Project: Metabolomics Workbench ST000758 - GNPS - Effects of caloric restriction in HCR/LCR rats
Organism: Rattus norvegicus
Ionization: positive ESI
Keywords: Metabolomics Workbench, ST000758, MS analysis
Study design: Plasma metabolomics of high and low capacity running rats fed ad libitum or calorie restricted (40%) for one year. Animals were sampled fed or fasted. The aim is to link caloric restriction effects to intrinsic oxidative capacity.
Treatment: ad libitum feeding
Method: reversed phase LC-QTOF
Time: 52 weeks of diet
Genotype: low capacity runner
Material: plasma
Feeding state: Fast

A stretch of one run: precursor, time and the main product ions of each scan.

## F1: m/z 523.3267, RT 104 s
86.0979 : 5 / 104.1080 : 25 / 105.1109 : 7 / 125.0000 : 7 / 184.0735 : 100 / 185.0765 : 35 / 258.1105 : 3 / 340.2928 : 7 / 446.2740 : 3 / 505.3481 : 62 / 521.6824 : 7

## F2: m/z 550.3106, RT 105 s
119.0857 : 35 / 133.0647 : 6 / 135.0785 : 4 / 175.0600 : 3 / 184.0737 : 22 / 185.0762 : 5 / 186.0793 : 3 / 235.1465 : 3 / 237.1636 : 20 / 279.1242 : 5 / 297.1394 : 6 / 309.1333 : 13 / 399.2150 : 4 / 413.1948 : 10 / 494.3222 : 11 / 515.2756 : 2 / 532.3664 : 2 / 533.2893 : 100

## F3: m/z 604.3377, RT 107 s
104.1074 : 9 / 184.0723 : 7 / 311.1163 : 3 / 343.1908 : 4 / 400.2014 : 8 / 400.7010 : 4 / 451.7495 : 27 / 451.7807 : 3 / 451.8047 : 3 / 452.2490 : 35 / 457.1996 : 3 / 504.3462 : 10 / 544.3164 : 3 / 544.3438 : 8 / 546.3517 : 20 / 587.2026 : 3 / 587.3997 : 8 / 604.3445 : 100

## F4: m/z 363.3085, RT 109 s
59.0621 : 13 / 89.0619 : 24 / 133.0849 : 29 / 137.9747 : 9 / 149.0228 : 10 / 151.0919 : 7 / 156.9916 : 17 / 177.1079 : 22 / 184.9935 : 8 / 195.1220 : 100 / 213.0263 : 11 / 242.9820 : 18 / 303.2223 : 89 / 303.2519 : 10 / 310.2086 : 7 / 321.2208 : 10 / 321.2425 : 14 / 328.2505 : 11

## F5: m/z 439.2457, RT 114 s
319.1950 : 100 / 337.2053 : 23 / 379.2170 : 17 / 439.2490 : 6

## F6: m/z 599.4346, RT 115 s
319.1939 : 100 / 337.2050 : 25 / 599.4320 : 68

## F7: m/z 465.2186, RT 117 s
119.0837 : 11 / 131.0838 : 7 / 167.0592 : 10 / 195.1155 : 4 / 197.0715 : 9 / 205.1094 : 5 / 220.1221 : 34 / 222.1418 : 3 / 223.1469 : 13 / 225.0664 : 11 / 235.1470 : 100 / 237.1636 : 30 / 281.1083 : 11 / 299.1204 : 12 / 313.1309 : 5 / 319.1925 : 3 / 331.1444 : 67 / 465.2173 : 37

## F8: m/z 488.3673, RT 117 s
104.1073 : 2 / 119.0861 : 2 / 131.0055 : 3 / 281.1422 : 1 / 354.1286 : 2 / 369.2123 : 3 / 385.2637 : 9 / 391.3404 : 2 / 415.2053 : 2 / 429.2966 : 54 / 453.2956 : 1 / 453.3152 : 5 / 453.4218 : 1 / 470.3149 : 1 / 471.2166 : 6 / 471.2746 : 3 / 471.3049 : 1 / 488.3688 : 100

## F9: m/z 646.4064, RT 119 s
104.1068 : 1 / 184.0729 : 22 / 347.2265 : 1 / 463.2998 : 1 / 586.2759 : 1 / 586.3172 : 2 / 587.3464 : 1 / 646.4064 : 100

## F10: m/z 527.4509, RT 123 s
89.0603 : 20 / 90.0651 : 3 / 133.0858 : 33 / 134.0891 : 10 / 177.1109 : 16 / 178.1148 : 6 / 221.1368 : 4 / 222.1412 : 3 / 239.1487 : 4 / 283.1749 : 4 / 284.1807 : 5 / 327.2009 : 95 / 328.2048 : 100 / 454.1257 : 3 / 471.1117 : 4 / 510.1873 : 13 / 510.4069 : 34 / 525.7491 : 3

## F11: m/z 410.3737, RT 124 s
57.0720 : 2 / 59.0626 : 46 / 71.0892 : 4 / 113.1346 : 5 / 115.0744 : 7 / 121.0265 : 5 / 149.0229 : 100 / 167.0337 : 12 / 261.1460 : 7 / 279.1597 : 12 / 289.1906 : 3 / 369.2100 : 3 / 375.2561 : 7 / 392.3421 : 2 / 393.2258 : 34 / 393.2527 : 2 / 393.3205 : 12 / 410.3734 : 96

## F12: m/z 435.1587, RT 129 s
184.0764 : 7 / 215.1429 : 3 / 223.0538 : 3 / 225.0539 : 7 / 240.0968 : 8 / 273.2123 : 9 / 279.1140 : 3 / 281.1206 : 3 / 323.0379 : 9 / 323.2216 : 17 / 335.1791 : 3 / 337.1725 : 6 / 341.2401 : 6 / 345.2073 : 3 / 378.0965 : 5 / 379.0950 : 12 / 399.3264 : 4 / 435.1592 : 100

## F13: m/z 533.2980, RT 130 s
119.0852 : 100 / 120.0888 : 52 / 121.0909 : 6 / 133.0648 : 19 / 134.0671 : 8 / 135.0702 : 9 / 236.1498 : 6 / 237.1681 : 19 / 243.0919 : 5 / 279.1231 : 7 / 308.1147 : 9 / 309.1312 : 10 / 398.2003 : 7 / 399.2116 : 6 / 412.1789 : 12 / 413.1891 : 12 / 473.2648 : 6 / 474.2665 : 36

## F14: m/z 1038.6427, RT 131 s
119.0840 : 2 / 397.1980 : 2 / 398.2037 : 4 / 411.1807 : 3 / 508.3745 : 100 / 531.2712 : 17 / 532.2769 : 37 / 533.2806 : 33 / 548.2949 : 12 / 549.2974 : 14 / 550.3041 : 9 / 550.3287 : 3 / 1038.6481 : 14

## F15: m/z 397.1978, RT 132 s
119.0856 : 59 / 135.0780 : 4 / 149.0239 : 16 / 150.0270 : 16 / 197.1186 : 10 / 263.1295 : 14 / 295.1959 : 25 / 296.1961 : 43 / 314.2066 : 17 / 315.1603 : 10 / 374.2396 : 6 / 379.3297 : 5 / 380.2012 : 3 / 380.2140 : 19 / 380.2391 : 4 / 380.3245 : 5 / 380.3399 : 10 / 397.2029 : 100

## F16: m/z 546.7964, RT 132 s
86.0973 : 3 / 146.9816 : 25 / 285.2777 : 2 / 341.3050 : 44 / 487.2801 : 100 / 488.2816 : 3 / 544.6033 : 2 / 546.7964 : 3

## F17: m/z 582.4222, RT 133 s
184.0730 : 28 / 506.3565 : 2 / 524.3714 : 100 / 582.4257 : 11

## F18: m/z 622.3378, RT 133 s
86.0966 : 1 / 104.1073 : 3 / 162.9447 : 1 / 184.0731 : 20 / 341.3163 : 1 / 447.2163 : 2 / 447.2387 : 1 / 459.2127 : 2 / 461.2321 : 1 / 465.2258 : 1 / 477.2289 : 2 / 503.2407 : 4 / 506.2901 : 6 / 524.3859 : 1 / 562.3158 : 8 / 580.3362 : 1 / 592.3710 : 1 / 622.3383 : 100

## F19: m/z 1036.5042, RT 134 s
119.0864 : 4 / 307.1207 : 2 / 397.1998 : 8 / 524.3695 : 3 / 531.2739 : 100 / 546.3556 : 3 / 547.2714 : 2 / 547.3550 : 5 / 548.2999 : 45 / 1036.5022 : 23

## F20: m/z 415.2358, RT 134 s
119.0874 : 2 / 295.1941 : 100 / 313.2048 : 43 / 331.2141 : 5 / 355.2160 : 31 / 355.2567 : 3 / 373.2285 : 8

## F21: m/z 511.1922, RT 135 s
104.1061 : 6 / 124.9976 : 2 / 184.0731 : 22 / 185.0740 : 5 / 188.2047 : 1 / 240.0914 : 1 / 420.7581 : 1 / 455.1340 : 47 / 473.1487 : 1 / 492.3290 : 2 / 493.3448 : 5 / 509.5806 : 1 / 511.1998 : 100

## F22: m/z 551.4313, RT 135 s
119.0856 : 21 / 120.0891 : 11 / 121.0928 : 4 / 133.0649 : 3 / 184.0726 : 22 / 185.0761 : 6 / 236.1516 : 3 / 237.1610 : 3 / 238.1695 : 4 / 295.1934 : 100 / 313.2041 : 50 / 331.2151 : 5 / 399.2111 : 4 / 400.2151 : 3 / 414.1955 : 3 / 533.2787 : 3 / 534.2825 : 90 / 551.4317 : 92

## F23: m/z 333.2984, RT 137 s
89.0599 : 65 / 93.0719 : 7 / 109.1054 : 8 / 133.0835 : 9 / 135.1035 : 9 / 149.0198 : 14 / 151.0961 : 100 / 184.0757 : 16 / 213.0408 : 11 / 221.0823 : 6 / 224.0669 : 12 / 273.2127 : 6 / 279.2316 : 39 / 315.2417 : 34 / 316.1744 : 7 / 316.2482 : 55 / 316.2686 : 14 / 333.2957 : 98

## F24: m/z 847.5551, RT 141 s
104.1071 : 1 / 184.0728 : 11 / 185.0765 : 2 / 487.2778 : 1 / 524.3650 : 1 / 546.3530 : 3 / 547.3486 : 1 / 651.4192 : 1 / 661.4311 : 1 / 785.5485 : 3 / 793.5200 : 16 / 811.5271 : 8 / 816.5170 : 4 / 829.5388 : 33 / 847.5506 : 100

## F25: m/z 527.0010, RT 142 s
86.0979 : 9 / 104.1073 : 30 / 105.1098 : 11 / 106.1110 : 4 / 124.9997 : 10 / 166.0620 : 4 / 184.0728 : 100 / 185.0761 : 48 / 186.0777 : 43 / 187.0786 : 6 / 259.1161 : 3 / 341.3053 : 8 / 342.3074 : 4 / 343.3111 : 5 / 506.3588 : 10 / 508.3655 : 39 / 509.3688 : 22 / 524.3698 : 19

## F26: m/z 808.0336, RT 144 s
104.1075 : 5 / 184.0769 : 3 / 487.2780 : 25 / 524.3688 : 17 / 525.3730 : 19 / 543.3559 : 4 / 546.3498 : 100 / 562.3304 : 3 / 747.4564 : 2 / 748.4404 : 4 / 808.0289 : 84

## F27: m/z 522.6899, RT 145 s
86.0999 : 6 / 104.1085 : 19 / 125.0012 : 8 / 166.0692 : 4 / 184.0734 : 100 / 339.2787 : 4 / 459.2086 : 13 / 504.3453 : 25 / 506.3697 : 3

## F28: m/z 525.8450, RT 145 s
60.0834 : 2 / 86.0981 : 6 / 104.1084 : 26 / 105.1116 : 8 / 125.0004 : 11 / 166.0632 : 3 / 184.0738 : 100 / 185.0768 : 36 / 258.1116 : 3 / 341.3069 : 2 / 342.3098 : 8 / 448.2916 : 4 / 507.3650 : 57 / 508.3671 : 3 / 523.6920 : 6

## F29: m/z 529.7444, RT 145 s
86.0924 : 4 / 104.1101 : 33 / 127.0025 : 9 / 184.0737 : 68 / 185.0746 : 55 / 186.0795 : 31 / 187.0809 : 4 / 341.3067 : 11 / 426.2723 : 30 / 470.3090 : 100 / 470.3339 : 9 / 471.3100 : 91 / 507.3643 : 18 / 511.3394 : 18 / 511.3713 : 13 / 525.3796 : 23

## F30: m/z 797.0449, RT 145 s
104.1076 : 4 / 184.0718 : 7 / 487.2828 : 14 / 506.3597 : 8 / 524.3672 : 76 / 525.3746 : 2 / 546.3506 : 100 / 547.3592 : 2 / 797.0387 : 69

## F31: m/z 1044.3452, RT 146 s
520.3290 : 9 / 524.3658 : 100 / 524.3821 : 45 / 525.3771 : 91 / 546.3386 : 37

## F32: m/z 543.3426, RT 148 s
86.0984 : 1 / 104.1077 : 9 / 162.9467 : 1 / 184.0729 : 1 / 240.0992 : 1 / 316.9496 : 1 / 323.2262 : 1 / 341.3041 : 3 / 447.2191 : 1 / 447.2880 : 1 / 459.2182 : 3 / 477.2287 : 1 / 503.2451 : 1 / 506.2925 : 3 / 506.3600 : 12 / 513.8080 : 5 / 541.6066 : 1 / 543.3452 : 100

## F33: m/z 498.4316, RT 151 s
89.0613 : 6 / 90.0643 : 1 / 133.0864 : 7 / 134.0913 : 2 / 135.0885 : 2 / 177.1137 : 3 / 178.1162 : 2 / 179.1161 : 2 / 184.0735 : 2 / 283.1750 : 13 / 284.1786 : 22 / 285.1799 : 22 / 372.9719 : 3 / 463.3040 : 1 / 480.3150 : 2 / 480.3787 : 1 / 481.4020 : 16 / 498.4260 : 100

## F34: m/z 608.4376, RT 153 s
104.1078 : 4 / 184.0729 : 49 / 367.3318 : 3 / 532.3755 : 4 / 550.3851 : 100

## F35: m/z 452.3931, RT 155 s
89.0614 : 15 / 133.0868 : 24 / 151.0979 : 3 / 177.1125 : 7 / 195.1245 : 3 / 239.1504 : 100 / 435.3703 : 48 / 452.3988 : 76

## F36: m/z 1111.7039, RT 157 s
475.3000 : 14 / 487.2807 : 6 / 546.3190 : 6 / 546.3524 : 100 / 581.2427 : 7 / 637.3028 : 34 / 637.3267 : 12 / 638.3052 : 15 / 654.3129 : 7 / 655.3473 : 6 / 915.3755 : 10 / 932.5732 : 8 / 967.9585 : 6 / 972.5021 : 4 / 974.9420 : 15 / 976.4453 : 4 / 1081.6486 : 9 / 1103.0692 : 5

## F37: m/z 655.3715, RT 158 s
337.0248 : 4 / 338.0280 : 2 / 393.0869 : 4 / 394.0909 : 3 / 470.1218 : 3 / 525.1806 : 7 / 526.1836 : 13 / 581.2429 : 16 / 582.2453 : 37 / 636.2610 : 2 / 637.3058 : 9 / 638.3070 : 100 / 639.3215 : 2

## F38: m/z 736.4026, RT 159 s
83.0869 : 1 / 100.1131 : 7 / 184.0736 : 2 / 185.0759 : 1 / 581.2366 : 1 / 637.2971 : 1 / 637.3105 : 1 / 638.3032 : 1 / 658.4293 : 3 / 676.4153 : 1 / 676.4537 : 1 / 686.4509 : 1 / 714.2766 : 1 / 718.4275 : 2 / 736.4089 : 100

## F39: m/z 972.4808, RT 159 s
525.1805 : 3 / 581.2430 : 19 / 637.3047 : 100 / 638.3118 : 8 / 654.3320 : 37 / 972.4822 : 19

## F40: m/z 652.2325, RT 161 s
184.0739 : 50 / 185.0787 : 4 / 186.0797 : 2 / 524.3782 : 2 / 579.2302 : 2 / 581.2327 : 4 / 591.8580 : 2 / 635.2870 : 100 / 637.3091 : 7 / 643.3015 : 8

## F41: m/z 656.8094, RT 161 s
394.0900 : 2 / 526.1817 : 6 / 527.1863 : 11 / 581.2386 : 4 / 582.2449 : 12 / 583.2474 : 47 / 584.2503 : 3 / 637.3022 : 8 / 638.3065 : 3 / 639.3104 : 100 / 640.3148 : 7

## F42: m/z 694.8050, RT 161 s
59.0639 : 16 / 184.0749 : 5 / 393.0742 : 2 / 393.0865 : 2 / 507.3691 : 3 / 525.1793 : 14 / 579.5294 : 12 / 581.2458 : 44 / 630.2206 : 2 / 637.3041 : 100 / 654.3018 : 5 / 656.2807 : 28 / 665.2894 : 9 / 676.4006 : 8 / 677.3943 : 11 / 686.2918 : 40 / 693.2588 : 2 / 694.8040 : 68

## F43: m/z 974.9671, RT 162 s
525.1812 : 3 / 581.2391 : 16 / 582.2460 : 8 / 583.2447 : 5 / 584.2527 : 2 / 637.3024 : 100 / 638.3060 : 44 / 639.3101 : 32 / 640.3124 : 18 / 641.3127 : 4 / 654.3297 : 20 / 655.3300 : 10 / 656.3359 : 10 / 657.3395 : 3 / 659.2844 : 56 / 660.2912 : 3 / 966.4443 : 3 / 974.9595 : 70

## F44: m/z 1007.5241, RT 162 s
88.1132 : 5 / 354.3374 : 5 / 370.2989 : 4 / 371.2983 : 3 / 525.1799 : 4 / 581.2431 : 14 / 637.3035 : 100 / 638.3050 : 10 / 654.3296 : 21 / 659.2866 : 5 / 724.4099 : 58 / 725.4082 : 3 / 736.2736 : 4 / 755.2756 : 3 / 947.4756 : 4 / 947.5257 : 12 / 990.6353 : 6 / 1007.5179 : 19

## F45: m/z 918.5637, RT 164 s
282.2791 : 3 / 525.1776 : 4 / 581.2424 : 24 / 599.8168 : 3 / 600.3133 : 3 / 637.3047 : 96 / 900.5806 : 2 / 918.5739 : 100

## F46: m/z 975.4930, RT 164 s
525.1775 : 2 / 581.2426 : 16 / 582.2469 : 7 / 637.3033 : 100 / 638.3088 : 52 / 639.3093 : 10 / 640.3127 : 5 / 641.3140 : 3 / 654.3290 : 19 / 655.3320 : 9 / 656.3392 : 2 / 659.2861 : 77 / 660.2879 : 35 / 966.9487 : 6

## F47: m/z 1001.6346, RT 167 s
89.0579 : 3 / 151.0963 : 41 / 152.1007 : 6 / 347.3151 : 45 / 348.3194 : 25 / 364.3428 : 100 / 365.1049 : 4 / 365.2721 : 5 / 365.3452 : 64 / 637.2844 : 14 / 637.3108 : 7 / 638.2791 : 4 / 638.3065 : 9 / 655.3416 : 4 / 712.4523 : 7 / 941.4488 : 5 / 941.5094 : 5 / 1001.6327 : 72

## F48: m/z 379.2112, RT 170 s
119.0721 : 9 / 149.0235 : 44 / 184.0741 : 7 / 198.9539 : 6 / 214.9536 : 100 / 230.9171 : 6 / 232.9634 : 16 / 238.8290 : 6 / 256.9610 : 21 / 256.9727 : 10 / 257.0015 : 13 / 257.9646 : 9 / 258.9476 : 17 / 258.9712 : 45 / 274.9810 : 11 / 275.0119 : 11 / 319.0547 : 10 / 319.1906 : 10

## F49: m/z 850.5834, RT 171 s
107.0706 : 2 / 119.0854 : 5 / 184.0718 : 8 / 263.1262 : 2 / 303.2861 : 5 / 307.1197 : 2 / 320.3136 : 7 / 397.1992 : 6 / 411.1779 : 3 / 531.2727 : 100 / 548.3030 : 12 / 667.4536 : 5 / 790.5589 : 4 / 791.4514 : 8 / 814.5444 : 4 / 832.5252 : 4 / 832.5658 : 8 / 850.5721 : 74

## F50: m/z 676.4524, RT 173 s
184.0726 : 12 / 557.1629 : 4 / 616.1741 : 54 / 676.4463 : 100

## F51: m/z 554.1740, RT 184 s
207.0322 : 7 / 223.0629 : 27 / 225.0439 : 4 / 267.0014 : 15 / 268.9804 : 5 / 281.0514 : 17 / 285.0094 : 4 / 297.0816 : 6 / 299.0633 : 5 / 341.0184 : 5 / 355.0699 : 63 / 371.1007 : 100 / 419.1764 : 4 / 420.1852 : 7 / 429.0969 : 3 / 445.1276 : 6 / 537.1509 : 9 / 554.1808 : 16

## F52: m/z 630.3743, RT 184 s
83.0864 : 2 / 100.1140 : 15 / 119.0850 : 11 / 133.0681 : 2 / 263.1323 : 5 / 355.0704 : 2 / 367.3376 : 10 / 383.3322 : 4 / 397.1826 : 2 / 397.2038 : 5 / 411.1674 : 2 / 412.2047 : 2 / 531.2725 : 65 / 595.3361 : 3 / 613.3986 : 3 / 628.3691 : 2 / 630.3818 : 100

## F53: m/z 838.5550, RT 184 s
184.0717 : 22 / 712.4529 : 5 / 802.5366 : 46 / 820.5433 : 57 / 838.5574 : 100

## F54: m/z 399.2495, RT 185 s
55.0594 : 4 / 173.0434 : 5 / 173.0968 : 8 / 175.1146 : 3 / 191.1137 : 4 / 199.0724 : 11 / 199.0939 : 5 / 222.8992 : 3 / 227.1791 : 6 / 243.0988 : 9 / 256.9632 : 5 / 274.9675 : 4 / 299.1629 : 32 / 338.9664 : 20 / 364.3502 : 7 / 381.3097 : 22 / 381.3372 : 3 / 399.2480 : 100

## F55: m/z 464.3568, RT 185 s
97.0294 : 2 / 109.0277 : 2 / 127.0367 : 6 / 145.0493 : 4 / 267.2662 : 13 / 285.2778 : 3 / 393.2990 : 3 / 411.3079 : 45 / 429.3184 : 100 / 447.3199 : 2 / 464.3553 : 30

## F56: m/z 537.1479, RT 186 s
55.0573 : 10 / 135.0626 : 28 / 269.1356 : 100 / 281.0588 : 11 / 282.0518 : 22 / 371.1067 : 6 / 372.9442 : 6 / 403.2050 : 57 / 403.2182 : 39 / 417.1604 : 79 / 435.1710 : 13 / 457.3543 : 62 / 477.1728 : 42 / 481.1674 : 21 / 502.3682 : 22 / 504.1071 : 29 / 520.3669 : 22 / 537.1498 : 67

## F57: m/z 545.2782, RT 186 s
165.0305 : 4 / 183.0411 : 12 / 229.0025 : 31 / 365.2208 : 4 / 379.1045 : 7 / 397.1938 : 4 / 425.2594 : 7 / 435.1699 : 100 / 528.3771 : 3 / 545.2787 : 46

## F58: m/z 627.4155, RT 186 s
203.1429 : 2 / 219.1738 : 80 / 398.3352 : 2 / 479.1989 : 4 / 505.1731 : 3 / 523.2153 : 2 / 610.3849 : 4 / 627.4122 : 100

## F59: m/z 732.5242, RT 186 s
121.1013 : 7 / 133.0633 : 23 / 177.0911 : 100 / 184.0726 : 64 / 367.3331 : 12 / 387.2059 : 10 / 489.3487 : 11 / 547.3015 : 14 / 547.3328 : 9 / 549.4106 : 20 / 553.2475 : 12 / 661.4979 : 13 / 672.3300 : 6 / 679.4763 : 23 / 714.4600 : 36 / 715.4544 : 7 / 715.4959 : 7 / 715.5223 : 7

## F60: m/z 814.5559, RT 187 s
184.0732 : 17 / 469.3062 : 1 / 714.4751 : 1 / 778.5356 : 21 / 794.0490 : 1 / 796.5449 : 46 / 814.5528 : 100
